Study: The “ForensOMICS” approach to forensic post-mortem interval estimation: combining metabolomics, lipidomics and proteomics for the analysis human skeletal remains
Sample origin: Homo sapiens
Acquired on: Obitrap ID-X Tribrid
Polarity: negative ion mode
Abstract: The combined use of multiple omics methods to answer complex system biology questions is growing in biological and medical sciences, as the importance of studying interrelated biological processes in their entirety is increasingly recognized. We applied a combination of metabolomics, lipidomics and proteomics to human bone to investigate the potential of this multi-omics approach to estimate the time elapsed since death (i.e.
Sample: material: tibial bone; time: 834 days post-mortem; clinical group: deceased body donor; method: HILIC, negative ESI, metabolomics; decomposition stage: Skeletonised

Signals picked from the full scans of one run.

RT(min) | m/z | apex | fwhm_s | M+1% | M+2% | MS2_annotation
3.95 | 849.501 | 2.1e5 | 8 | 62 | 28 |
3.95 | 501.347 | 1.9e5 | 6 | 37 | 8 |
3.95 | 1052.604 | 1.7e5 | 7 | 69 | 26 |
3.95 | 1039.621 | 1.5e5 | 7 | 76 | 53 |
3.98 | 1061.629 | 2.5e5 | 7 | 76 | 30 |
3.99 | 394.273 | 3.1e5 | 6 | 33 | - |
4.06 | 837.502 | 9.0e5 | 6 | 58 | 19 |
4.06 | 762.536 | 2.2e5 | 6 | 42 | - |
4.07 | 723.525 | 2.3e6 | 6 | 44 | 12 |
4.07 | 713.496 | 1.4e6 | 6 | 43 | 36 |
4.08 | 791.512 | 4.6e5 | 6 | 50 | 13 |
4.08 | 561.453 | 2.3e5 | 6 | 32 | 7 |
4.09 | 740.515 | 9.9e5 | 9 | - | - |
4.09 | 511.331 | 2.1e5 | 7 | 37 | - |
4.14 | 749.541 | 2.5e6 | 9 | 49 | 11 |
4.14 | 741.513 | 6.2e5 | 9 | 38 | 9 |
4.14 | 766.531 | 5.6e5 | 8 | 47 | 12 |
4.14 | 817.528 | 5.4e5 | 7 | 47 | 16 |
4.15 | 739.512 | 1.6e6 | 8 | - | - |
4.15 | 863.517 | 1.0e6 | 7 | 59 | 19 |
4.15 | 788.552 | 2.6e5 | 7 | 44 | 12 |
4.15 | 1021.687 | 2.3e5 | 7 | 73 | - |
4.19 | 1049.630 | 2.1e5 | 6 | 71 | 24 |
4.19 | 1025.585 | 1.6e5 | 6 | 63 | 54 |
4.20 | 1035.613 | 7.1e5 | 6 | 63 | 25 |
4.22 | 439.414 | 1.5e5 | 7 | 36 | - |
4.23 | 803.194 | 4.7e5 | 5 | 72 | 63 |
4.23 | 820.184 | 1.6e5 | 6 | 79 | 56 |
4.27 | 737.541 | 4.2e6 | 6 | 46 | 11 | C40H73N4O8-
4.27 | 727.512 | 2.1e6 | 6 | 45 | 40 |
4.27 | 851.517 | 1.4e6 | 6 | 62 | 23 |
4.27 | 805.528 | 5.6e5 | 7 | 58 | 17 | C41H74N4NaO10-
4.27 | 776.551 | 3.7e5 | 6 | 48 | 11 |
4.27 | 691.534 | 1.8e5 | 7 | 48 | 19 |
4.29 | 564.342 | 2.1e5 | 6 | 35 | - |
4.30 | 754.530 | 1.4e6 | 9 | 64 | 23 |
4.31 | 764.559 | 1.6e6 | 8 | - | - |
4.31 | 509.455 | 8.8e5 | 9 | 33 | 6 | C32H61O4-
4.31 | 878.535 | 7.7e5 | 8 | - | - |
4.31 | 781.550 | 3.3e5 | 8 | - | - |
4.31 | 802.567 | 2.8e5 | 8 | 55 | 17 |
4.31 | 717.549 | 1.4e5 | 6 | - | - |
4.35 | 763.556 | 3.5e6 | 8 | - | - |
4.35 | 753.527 | 1.9e6 | 8 | - | - |
4.35 | 877.533 | 1.2e6 | 8 | - | - |
4.35 | 780.546 | 7.6e5 | 8 | - | - |
4.35 | 831.543 | 6.5e5 | 8 | 44 | - |
4.35 | 765.562 | 4.5e5 | 7 | 17 | - |
4.35 | 879.537 | 2.9e5 | 8 | 28 | - |
4.60 | 581.513 | 4.9e5 | 7 | 43 | 11 | C36H69O5-
4.64 | 505.330 | 2.1e5 | 6 | 41 | 10 | C33H45O4-
4.70 | 382.310 | 7.9e5 | 6 | 29 | 4 |
4.75 | 679.513 | 1.9e5 | 6 | 43 | 14 |
4.75 | 1053.636 | 1.5e5 | 7 | 70 | 61 |
4.86 | 777.571 | 2.0e5 | 7 | 49 | - |
4.90 | 737.541 | 6.6e5 | 6 | 46 | 14 |
4.90 | 727.512 | 4.0e5 | 6 | 41 | 34 |
4.90 | 851.517 | 2.7e5 | 6 | 60 | 23 |
4.91 | 763.556 | 9.0e5 | 11 | 46 | 13 | C40H80N2O9P-
4.91 | 877.533 | 3.8e5 | 10 | 54 | - |
4.91 | 439.414 | 1.8e5 | 7 | 36 | 6 |
4.91 | 805.527 | 1.5e5 | 6 | 47 | - |
4.93 | 396.289 | 7.5e5 | 6 | 28 | 4 |
4.93 | 753.527 | 5.1e5 | 11 | 69 | 45 |
4.93 | 780.546 | 1.6e5 | 8 | 51 | 12 |
4.94 | 831.543 | 1.9e5 | 10 | 47 | 15 |
4.94 | 475.377 | 1.5e5 | 7 | 36 | - | C30H51O4-
4.97 | 1089.661 | 1.4e5 | 7 | 78 | 31 |
4.98 | 1063.644 | 1.8e5 | 8 | 69 | 29 |
5.00 | 1067.652 | 1.9e5 | 9 | 66 | 57 |
5.14 | 865.533 | 6.1e5 | 9 | 54 | - |
5.14 | 819.543 | 3.5e5 | 8 | 48 | - |
5.16 | 751.556 | 1.7e6 | 9 | 47 | 13 |
5.16 | 741.528 | 9.8e5 | 9 | 43 | 37 |
5.17 | 867.538 | 1.3e5 | 9 | - | - |
5.17 | 767.543 | 1.7e6 | 11 | 66 | 47 |
5.17 | 894.202 | 1.5e5 | 6 | 76 | 71 |
5.18 | 777.572 | 3.2e6 | 10 | 51 | 12 |
5.18 | 891.548 | 1.0e6 | 11 | 63 | 23 |
5.18 | 794.562 | 6.3e5 | 11 | 46 | 14 |
5.18 | 845.559 | 5.7e5 | 11 | 49 | 13 |
5.18 | 877.212 | 4.4e5 | 7 | 79 | 68 |
5.18 | 816.583 | 2.2e5 | 12 | 52 | 18 |
5.18 | 731.565 | 1.4e5 | 9 | 55 | 17 |
5.19 | 679.513 | 1.6e5 | 6 | 49 | 8 |
5.24 | 1049.718 | 1.9e5 | 8 | 68 | 28 |
5.26 | 1023.703 | 3.6e5 | 7 | 72 | 20 |
5.26 | 1013.674 | 2.7e5 | 6 | 62 | 44 |
5.30 | 719.532 | 4.8e5 | 6 | 38 | 11 | SM 32:1;O2, C37H75N2O6P [M+HCOO]-
5.30 | 1077.660 | 2.7e5 | 7 | 70 | 28 |
5.39 | 765.572 | 2.4e6 | 6 | 48 | 12 |
5.39 | 905.564 | 1.4e6 | 10 | 65 | - |
5.39 | 755.543 | 1.2e6 | 6 | 48 | 39 |
5.39 | 879.548 | 7.6e5 | 6 | 58 | 20 |
5.39 | 859.574 | 7.4e5 | 8 | 52 | 15 |
5.39 | 833.559 | 3.9e5 | 7 | 54 | 13 |
5.39 | 804.582 | 1.8e5 | 6 | 47 | 17 |
5.40 | 792.590 | 2.5e6 | 8 | - | - |
5.40 | 782.562 | 1.7e6 | 8 | 66 | 27 |
5.40 | 808.577 | 8.4e5 | 8 | - | - |
